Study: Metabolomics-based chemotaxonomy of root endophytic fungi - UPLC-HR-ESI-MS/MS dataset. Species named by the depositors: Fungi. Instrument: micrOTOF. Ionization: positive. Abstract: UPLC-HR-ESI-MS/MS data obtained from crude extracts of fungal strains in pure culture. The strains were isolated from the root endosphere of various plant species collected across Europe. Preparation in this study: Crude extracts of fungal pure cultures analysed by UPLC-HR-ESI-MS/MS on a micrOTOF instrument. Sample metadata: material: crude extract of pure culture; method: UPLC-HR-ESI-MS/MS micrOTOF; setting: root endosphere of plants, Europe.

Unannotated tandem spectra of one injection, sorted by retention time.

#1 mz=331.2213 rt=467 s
>50%: 119.0845 / 123.1099 / 127.1091 / 133.0923 / 135.0188 / 146.0541 / 148.1183 / 149.0551 / 159.1127 / 163.0705 / 172.9897 / 209.0891 / 273.1471
20-50%: 102.1251 / 137.1005

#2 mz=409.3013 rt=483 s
>50%: 106.0646 / 106.0711 / 106.0776 / 113.9975 / 114.0043 / 135.1148 / 147.1075 / 147.1152 / 147.1229 / 148.1261 / 173.1234 / 175.1095 / 183.0729 / 183.0815 / 183.0900 / 183.0986 / 183.1072 / 183.1158 / 184.1227 / 208.1167 / 231.1113 / 231.1209 / 235.1355 / 235.1452 / 245.1341 / 247.1468 / 248.1362 / 249.1577 / 262.1651 / 266.1391 / 267.1866 / 267.1969 / 273.1786 / 284.1511 / 284.1618 / 284.1725

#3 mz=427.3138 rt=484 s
>50%: 95.0819 / 95.0881 / 107.0808 / 107.0874 / 173.0816 / 173.0900 / 173.0983 / 175.1011 / 175.1095 / 175.1180 / 187.1079 / 409.2971 / 409.3099
20-50%: 95.0758 / 97.0990 / 105.0597 / 105.0662 / 107.0742 / 107.0939 / 119.0845 / 121.0958 / 121.1028 / 173.0733 / 175.0927 / 175.1263 / 187.0992 / 187.1166 / 191.0991 / 201.1217 / 213.1215 / 241.1432 / 269.1835 / 409.2842 / 409.3228 / 411.6647 / 411.6905

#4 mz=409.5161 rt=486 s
>50%: 107.0808 / 109.0681 / 121.0888 / 173.0900 / 175.1095 / 213.1215 / 215.1382 / 239.1256 / 253.1535 / 373.2882 / 391.2801
20-50%: 121.1098 / 175.0843 / 185.0806 / 185.1237 / 201.1127 / 224.1264 / 225.1163 / 227.1314 / 266.1598 / 323.2904

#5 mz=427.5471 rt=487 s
>50%: 95.0758 / 95.0819 / 95.0881 / 119.0775 / 119.0845 / 121.0958 / 121.1028 / 172.1137 / 172.1221 / 173.0816 / 173.0900 / 173.0983 / 173.1234 / 189.1200 / 263.1635 / 263.1738 / 267.1762 / 285.1583 / 285.1690 / 411.3168 / 411.3297 / 411.6647 / 411.6905
20-50%: 97.0614 / 119.0914 / 121.0679 / 121.0748 / 133.0630 / 147.1075 / 189.1113 / 209.1258 / 267.1866 / 350.2429 / 350.2547 / 411.3426 / 411.7678

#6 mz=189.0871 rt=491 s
>50%: 98.9602 / 98.9666 / 105.0792 / 107.0479 / 120.0498 / 133.0190
20-50%: 97.9897 / 97.9960 / 98.9539 / 98.9729 / 109.1012 / 128.0560 / 135.0484 / 153.0593

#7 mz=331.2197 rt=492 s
>50%: 95.0758 / 95.0819 / 95.0881 / 109.0283 / 109.0349
20-50%: 95.0696 / 95.0943 / 96.0878 / 107.0742 / 107.0808 / 107.0874 / 107.0939 / 109.0217 / 109.0415 / 109.0946 / 109.1012 / 109.1079 / 119.0775 / 119.0845 / 119.0914 / 133.0923 / 133.0996 / 145.0963 / 145.1039 / 160.0513 / 164.0696 / 185.0892
5-20%: 121.0958 / 121.1028 / 145.0886 / 146.1078 / 156.9811 / 156.9891 / 174.0606 / 185.0806 / 187.0731

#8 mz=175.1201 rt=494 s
>50%: 132.0393 / 132.0612 / 160.0755

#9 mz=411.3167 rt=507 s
>50%: 123.1099 / 123.1170 / 131.0850 / 157.0925 / 157.1005 / 175.1011 / 175.1095 / 175.1180 / 207.1101 / 286.1781
20-50%: 102.1251 / 112.0597 / 123.1029 / 131.0778 / 131.0923 / 145.0963 / 145.1039 / 169.1025 / 169.1107 / 175.0927 / 191.0991 / 207.1010 / 207.1193 / 213.1401 / 215.1289 / 215.1382 / 223.1291 / 223.1386 / 239.1649 / 239.1748 / 241.1530 / 241.1629 / 267.1970 / 285.1690 / 285.1798 / 286.1888

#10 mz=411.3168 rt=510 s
>50%: 95.0758 / 95.0819 / 95.0881 / 135.1148 / 155.0853 / 172.1221 / 172.1304 / 175.1012 / 175.1095 / 177.1831 / 197.1158 / 199.9795 / 222.1436 / 241.0446 / 241.0544
20-50%: 102.1251 / 109.0946 / 109.1012 / 115.0851 / 135.1222 / 155.0773 / 168.9951 / 187.1339 / 187.1426 / 191.0991 / 199.9705 / 222.1341 / 223.1291 / 223.1386 / 237.1361 / 237.1459 / 271.1042 / 282.1526 / 296.1915 / 332.1663 / 392.2858

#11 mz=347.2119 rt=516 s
>50%: 107.0808 / 107.0874 / 109.0946 / 109.1012 / 109.1079
20-50%: 95.0819 / 95.0881 / 105.0662 / 107.0742 / 107.0939 / 108.0953 / 109.1145 / 117.0625 / 117.0694 / 123.1029 / 123.1099 / 125.0909 / 125.0980 / 130.1487 / 130.9978 / 133.0923 / 133.0996 / 135.0779 / 135.0853 / 136.0540 / 143.0837 / 153.0829 / 153.0907 / 156.0993 / 156.1072 / 171.0738 / 179.1413 / 203.1353 / 279.0780 / 279.0886 / 319.1925

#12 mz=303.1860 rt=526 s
>50%: 105.0727 / 119.0845 / 125.0625 / 128.0489 / 131.0851 / 147.1075 / 148.1183 / 150.1348 / 204.1775 / 254.2561
20-50%: 97.0615 / 97.0677 / 109.1012 / 121.0748 / 136.1207 / 177.1577 / 206.0968 / 284.1404 / 291.9875
